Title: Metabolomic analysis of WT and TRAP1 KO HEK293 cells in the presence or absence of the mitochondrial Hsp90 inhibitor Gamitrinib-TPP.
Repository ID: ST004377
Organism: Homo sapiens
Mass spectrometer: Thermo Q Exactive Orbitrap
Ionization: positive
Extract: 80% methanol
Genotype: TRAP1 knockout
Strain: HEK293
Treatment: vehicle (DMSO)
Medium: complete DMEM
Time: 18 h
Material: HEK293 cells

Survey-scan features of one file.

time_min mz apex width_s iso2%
10.28 308.114 5.9e4 19 -
10.28 329.100 3.2e4 7 -
10.28 112.050 3.0e4 18 -
10.30 156.068 2.2e5 12 -
10.30 330.096 1.8e5 11 -
10.30 161.092 1.4e5 16 -
10.30 413.083 6.8e4 8 -
10.30 406.985 6.7e4 10 -
10.30 79.990 6.1e4 12 -
10.30 140.002 6.0e4 15 -
10.30 221.988 5.8e4 12 -
10.30 396.128 5.6e4 8 -
10.30 159.113 4.6e4 18 -
10.32 244.079 2.2e5 11 -
10.32 335.094 2.2e5 13 -
10.32 262.128 1.5e5 11 -
10.32 250.051 1.5e5 37 -
10.32 151.048 1.2e5 7 -
10.32 495.075 9.6e4 12 -
10.32 318.097 7.7e4 6 -
10.32 82.048 6.7e4 16 -
10.32 82.052 6.4e4 5 -
10.32 217.129 4.6e4 6 -
10.32 424.115 2.7e4 8 -
10.32 321.043 2.1e4 6 -
10.34 291.021 2.0e5 8 -
10.34 120.062 1.4e5 5 -
10.34 219.026 1.3e5 11 -
10.34 341.080 9.1e4 10 -
10.34 108.081 8.0e4 200 -
10.34 457.133 8.0e4 7 -
10.34 226.080 6.9e4 5 -
10.34 193.095 6.9e4 7 -
10.34 156.065 6.8e4 10 -
10.34 446.109 6.8e4 7 -
10.34 352.078 6.5e4 10 -
10.34 230.045 6.5e4 11 -
10.34 172.133 5.5e4 17 -
10.34 237.196 4.9e4 7 -
10.34 329.007 4.8e4 8 -
10.34 493.118 4.8e4 5 -
10.34 494.079 4.6e4 14 -
10.34 363.028 4.6e4 5 -
10.34 328.106 4.5e4 4 -
10.34 236.072 2.4e4 7 -
10.34 91.052 2.3e4 8 -
10.34 259.060 2.0e4 8 -
10.36 179.056 8.8e4 8 -
10.36 102.091 7.1e4 29 -
10.36 143.081 5.2e4 7 -
10.36 175.119 4.4e4 13 -
10.36 284.135 4.4e4 7 -
10.36 198.043 4.3e4 10 -
10.36 263.061 4.2e4 7 -
10.36 267.032 4.2e4 4 -
10.36 384.006 4.2e4 10 -
10.36 573.052 4.0e4 10 -
10.36 134.018 3.7e4 5 -
10.38 144.982 1.3e5 18 -
10.38 385.003 1.2e5 14 -
10.38 295.030 8.8e4 7 -
10.38 128.143 6.4e4 13 -
10.38 126.074 5.4e4 19 -
10.38 306.030 5.1e4 10 -
10.38 172.116 4.5e4 18 -
10.38 199.180 4.4e4 12 -
10.38 113.071 4.2e4 19 -
10.38 125.107 4.2e4 10 -
10.38 350.087 4.2e4 5 -
10.38 144.138 4.2e4 10 -
10.38 301.055 1.5e4 6 -
10.40 153.991 2.0e5 8 -
10.40 311.025 1.1e5 7 -
10.40 82.052 1.1e5 6 -
10.40 196.064 6.1e4 11 -
10.40 128.953 5.3e4 7 -
10.40 182.032 5.0e4 13 -
10.40 155.118 4.7e4 13 -
10.40 183.062 4.5e4 6 -
10.40 93.045 3.8e4 7 -
10.40 160.097 3.2e4 10 -
10.40 259.190 3.1e4 12 -
10.40 331.042 2.8e4 5 -
10.42 307.026 1.6e5 16 -
10.42 300.987 1.4e5 9 -
10.42 325.055 5.2e4 7 -
10.42 347.037 4.7e4 5 -
10.42 90.052 4.6e4 7 -
10.42 454.022 4.6e4 6 -
10.42 199.039 4.2e4 16 -
10.42 170.989 3.3e4 9 -
10.42 274.274 3.2e4 16 -
10.42 169.079 3.2e4 12 -
10.42 304.175 3.1e4 9 -
10.42 168.123 3.0e4 7 -
10.42 531.999 2.9e4 5 -
10.42 182.081 2.9e4 10 -
10.42 284.992 2.6e4 5 -
10.44 344.089 1.6e5 12 -
10.44 138.066 1.3e5 20 -
10.44 215.069 1.1e5 19 -
10.44 139.050 7.7e4 17 -
10.44 171.087 7.1e4 13 -
10.44 171.981 6.1e4 12 -
10.44 146.980 4.9e4 11 -
10.44 76.039 4.8e4 13 -
10.44 447.983 4.6e4 5 -
10.44 146.019 4.4e4 10 -
10.44 166.052 3.9e4 11 -
10.44 311.146 3.7e4 10 -
10.44 198.209 3.6e4 15 -
10.44 279.005 3.5e4 6 -
10.44 157.097 3.2e4 10 -
10.44 230.122 3.0e4 13 -
10.44 128.082 2.8e4 10 -
10.44 222.005 2.2e4 7 -
10.44 259.025 2.0e4 10 -
10.44 323.000 2.0e4 5 -
10.44 89.107 1.8e4 10 -
10.46 245.080 1.8e5 12 -
10.46 404.020 1.4e5 12 -
10.46 196.073 9.6e4 16 -
10.46 172.097 4.3e4 9 -
10.46 257.023 4.2e4 6 -
10.46 111.092 3.6e4 7 -
10.46 167.081 3.3e4 12 -
10.46 450.069 3.3e4 5 -
10.46 163.071 2.9e4 7 -
10.46 426.002 2.8e4 6 -
10.46 170.117 2.7e4 6 -
10.46 131.118 2.3e4 6 -
10.46 127.061 2.0e4 10 -
10.46 115.075 2.0e4 10 -
10.48 382.038 1.8e5 11 -
10.48 111.055 1.3e5 32 -
10.48 463.979 7.5e4 10 -
10.48 195.122 5.4e4 18 -
10.48 234.054 5.3e4 10 -
10.48 610.975 4.6e4 7 -
10.48 149.007 3.7e4 9 -
10.48 365.203 3.5e4 11 -
10.48 108.068 3.4e4 9 -
10.48 166.107 3.3e4 11 -
10.48 112.087 3.1e4 10 -
10.48 178.123 3.1e4 7 -
10.48 272.017 2.8e4 15 -
10.48 242.284 2.8e4 5 -
10.48 227.061 2.8e4 17 -
10.48 158.117 2.7e4 7 -
10.48 152.082 2.4e4 6 -
10.48 384.034 2.4e4 6 -
10.48 204.123 2.3e4 9 -
10.50 128.107 9.7e4 31 -
10.50 507.053 9.0e4 10 -
10.50 495.109 4.8e4 9 -
10.50 110.031 2.5e4 5 -
10.50 155.081 2.0e4 6 -
10.50 149.071 2.0e4 7 -
10.50 247.128 2.0e4 10 -
10.53 103.086 1.2e5 23 -
10.53 180.159 5.5e4 18 -
10.53 735.098 5.0e4 7 -
10.53 779.063 4.9e4 7 -
10.53 172.169 4.5e4 16 -
10.53 145.044 4.4e4 6 -
10.53 108.056 4.2e4 15 -
10.53 547.025 3.9e4 7 -
10.53 246.022 3.9e4 7 -
10.53 189.123 3.9e4 9 -
10.53 116.118 3.5e4 7 -
10.53 188.128 3.3e4 6 -
10.53 310.974 3.0e4 7 -
10.55 106.086 1.9e5 24 -
10.55 485.070 1.6e5 8 -
10.55 169.044 1.4e5 10 -
10.55 108.011 1.3e5 11 -
10.55 757.081 1.2e5 7 -
10.55 127.072 1.2e5 8 -
10.55 267.107 1.2e5 17 -
10.55 150.000 1.0e5 14 -
10.55 610.085 9.0e4 8 -
10.55 302.146 5.6e4 6 -
10.55 131.163 5.3e4 15 -
10.55 360.056 4.7e4 6 -
10.55 228.196 4.2e4 11 -
10.55 72.081 3.7e4 13 -
10.55 207.088 3.6e4 11 -
10.55 377.203 3.3e4 4 -
10.57 273.018 2.3e5 14 -
10.57 144.048 2.2e5 23 -
10.57 670.043 2.1e5 8 -
10.57 376.051 2.0e5 12 -
10.57 817.039 1.9e5 12 -
10.57 585.554 1.8e5 5 -
10.57 422.010 1.1e5 12 -
10.57 381.078 9.8e4 7 -
10.57 188.004 8.2e4 7 -
10.57 920.071 7.6e4 4 -
10.57 618.526 7.5e4 7 -
10.57 556.020 6.7e4 7 -
